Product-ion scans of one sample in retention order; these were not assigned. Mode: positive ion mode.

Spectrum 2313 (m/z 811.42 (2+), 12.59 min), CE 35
{"peaks": [[666.29, 14], [680.16, 47], [680.93, 16], [722.81, 13], [727.77, 5], [736.78, 100], [737.44, 26], [788.44, 23], [793.53, 11], [1066.54, 8], [1164.53, 8], [1165.56, 18], [1166.57, 7], [1222.58, 8]]}

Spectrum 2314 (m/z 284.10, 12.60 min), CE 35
{"peaks": [[152.15, 100]]}

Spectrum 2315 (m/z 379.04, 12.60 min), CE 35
{"peaks": [[310.05, 41], [310.95, 100], [361.03, 2]]}

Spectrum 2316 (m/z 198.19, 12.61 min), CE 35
{"peaks": [[69.33, 30], [79.36, 24], [81.28, 64], [83.26, 100], [93.32, 53], [95.31, 32], [97.24, 96], [100.27, 25], [107.28, 56], [111.31, 43], [121.21, 65], [125.28, 25], [128.35, 25], [180.08, 76]]}

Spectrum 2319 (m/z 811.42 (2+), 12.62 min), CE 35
{"peaks": [[666.19, 11], [680.34, 52], [722.76, 13], [728.17, 6], [736.90, 100], [788.57, 16], [793.35, 4], [995.50, 4], [1065.51, 5], [1066.49, 5], [1164.70, 7], [1165.60, 14], [1166.65, 5], [1222.64, 5]]}

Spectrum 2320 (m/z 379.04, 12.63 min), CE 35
{"peaks": [[288.81, 2], [310.02, 32], [310.95, 100]]}

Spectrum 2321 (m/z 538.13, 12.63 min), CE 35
{"peaks": [[231.05, 9], [306.11, 14], [317.13, 7], [333.98, 100], [391.12, 1], [409.03, 65], [463.19, 1], [520.19, 12]]}

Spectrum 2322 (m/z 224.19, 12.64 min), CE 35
{"peaks": [[93.26, 7], [154.25, 9], [162.18, 7], [165.24, 13], [178.15, 41], [182.40, 7], [183.10, 37], [192.25, 7], [196.08, 11], [202.46, 7], [206.05, 86], [207.22, 100], [208.15, 13], [215.81, 19]]}

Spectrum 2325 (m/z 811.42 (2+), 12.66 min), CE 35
{"peaks": [[666.16, 16], [680.20, 47], [680.91, 20], [723.02, 17], [736.77, 100], [737.45, 28], [788.46, 24], [793.77, 14], [1065.38, 5], [1066.41, 7], [1164.59, 7], [1165.50, 18], [1166.44, 6], [1222.56, 9]]}

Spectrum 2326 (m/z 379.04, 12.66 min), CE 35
{"peaks": [[309.99, 31], [310.98, 100], [361.13, 2]]}

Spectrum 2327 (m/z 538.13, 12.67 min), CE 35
{"peaks": [[231.17, 9], [306.09, 15], [317.05, 6], [334.02, 100], [391.10, 2], [408.99, 63], [463.11, 1], [520.13, 14]]}

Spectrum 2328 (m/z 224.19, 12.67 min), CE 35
{"peaks": [[165.24, 9], [178.18, 12], [180.17, 6], [182.40, 11], [183.06, 16], [196.17, 14], [200.34, 9], [202.32, 6], [206.09, 30], [207.21, 100], [208.43, 16], [215.00, 14], [215.74, 17], [216.37, 6]]}

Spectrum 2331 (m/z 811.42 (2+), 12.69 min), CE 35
{"peaks": [[666.40, 16], [680.25, 46], [681.04, 10], [722.76, 10], [728.09, 5], [736.89, 100], [788.33, 10], [789.05, 10], [793.52, 7], [1066.48, 6], [1164.46, 6], [1165.52, 14], [1166.49, 6], [1222.50, 6]]}

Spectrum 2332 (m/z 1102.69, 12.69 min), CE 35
{"peaks": [[339.25, 13], [392.02, 10], [485.54, 12], [486.37, 15], [536.23, 11], [608.34, 15], [647.31, 22], [648.30, 24], [665.29, 78], [666.39, 100], [892.32, 16], [971.19, 18], [1044.40, 44], [1084.53, 41]]}

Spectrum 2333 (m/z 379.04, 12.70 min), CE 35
{"peaks": [[309.99, 32], [310.99, 100], [361.08, 1]]}

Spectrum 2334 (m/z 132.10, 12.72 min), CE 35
{"peaks": [[86.29, 100]]}

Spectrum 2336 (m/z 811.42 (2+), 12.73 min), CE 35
{"peaks": [[666.13, 15], [666.89, 6], [679.76, 11], [680.49, 54], [722.92, 17], [728.45, 5], [736.78, 100], [737.45, 29], [788.53, 22], [793.59, 10], [1066.47, 9], [1164.63, 8], [1165.50, 17], [1222.56, 10]]}

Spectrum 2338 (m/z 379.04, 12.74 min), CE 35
{"peaks": [[309.97, 32], [310.96, 100]]}

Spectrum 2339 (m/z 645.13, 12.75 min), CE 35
{"peaks": [[288.27, 1], [387.14, 89], [436.20, 1], [441.10, 8], [498.13, 15], [516.12, 100], [541.00, 1], [627.12, 32]]}

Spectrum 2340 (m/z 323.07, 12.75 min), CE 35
{"peaks": [[130.17, 100], [131.15, 4], [179.07, 3], [207.18, 2], [258.63, 69], [274.22, 2], [275.11, 2], [276.98, 4], [285.67, 66], [291.61, 64], [304.95, 2], [305.92, 3], [314.52, 85], [315.20, 7]]}

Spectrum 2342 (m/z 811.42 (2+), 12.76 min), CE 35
{"peaks": [[666.21, 10], [666.95, 5], [679.77, 9], [680.47, 44], [722.76, 12], [728.62, 5], [736.89, 100], [788.24, 9], [788.85, 6], [793.62, 10], [1066.48, 7], [1164.63, 8], [1165.57, 15], [1222.54, 6]]}

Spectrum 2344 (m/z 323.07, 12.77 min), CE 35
{"peaks": [[130.15, 100], [131.21, 4], [179.42, 2], [243.14, 3], [258.54, 62], [259.16, 5], [262.78, 2], [276.64, 3], [285.67, 69], [291.59, 59], [305.06, 8], [306.13, 2], [308.26, 2], [314.56, 90]]}

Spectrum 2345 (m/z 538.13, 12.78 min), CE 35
{"peaks": [[231.09, 8], [306.06, 13], [317.07, 6], [334.12, 100], [409.04, 60], [463.15, 2], [520.07, 12]]}

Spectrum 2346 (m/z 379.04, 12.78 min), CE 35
{"peaks": [[288.58, 1], [310.17, 47], [311.00, 100], [361.19, 2]]}

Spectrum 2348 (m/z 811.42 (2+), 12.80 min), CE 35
{"peaks": [[666.15, 10], [680.36, 55], [722.77, 13], [728.04, 5], [736.33, 12], [736.98, 100], [737.94, 6], [788.51, 22], [793.55, 12], [1065.54, 6], [1066.43, 8], [1164.45, 6], [1165.49, 17], [1222.58, 8]]}

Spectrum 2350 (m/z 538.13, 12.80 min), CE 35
{"peaks": [[181.22, 1], [231.10, 6], [306.00, 14], [317.04, 7], [334.01, 100], [408.98, 61], [520.06, 11]]}

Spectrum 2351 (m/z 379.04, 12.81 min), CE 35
{"peaks": [[310.06, 42], [310.96, 100], [361.31, 1]]}

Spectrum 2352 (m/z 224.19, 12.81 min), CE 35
{"peaks": [[121.46, 5], [122.25, 5], [153.15, 7], [165.05, 21], [178.32, 33], [183.07, 66], [196.23, 13], [203.19, 8], [204.28, 5], [206.17, 39], [207.19, 100], [208.57, 36], [209.24, 20], [212.79, 6]]}

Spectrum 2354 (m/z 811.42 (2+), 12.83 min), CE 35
{"peaks": [[666.22, 14], [680.20, 38], [680.90, 12], [723.01, 14], [728.10, 8], [736.89, 100], [788.45, 19], [793.66, 7], [1066.52, 6], [1164.64, 9], [1165.55, 14], [1166.54, 5], [1221.69, 3], [1222.53, 6]]}

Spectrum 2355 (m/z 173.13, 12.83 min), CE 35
{"peaks": [[69.32, 12], [99.24, 15], [117.11, 12], [127.07, 38], [130.48, 41], [131.32, 45], [132.22, 96], [145.22, 24], [150.06, 21], [151.91, 18], [152.74, 19], [154.97, 100], [156.24, 52], [164.14, 29]]}

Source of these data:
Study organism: Spinacia oleracea
MS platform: LTQ-FT (Thermo Fisher Scientific)
Sample: tissue: leaf; organism: Spinacia oleracea; cultivar: Kanaji
Title: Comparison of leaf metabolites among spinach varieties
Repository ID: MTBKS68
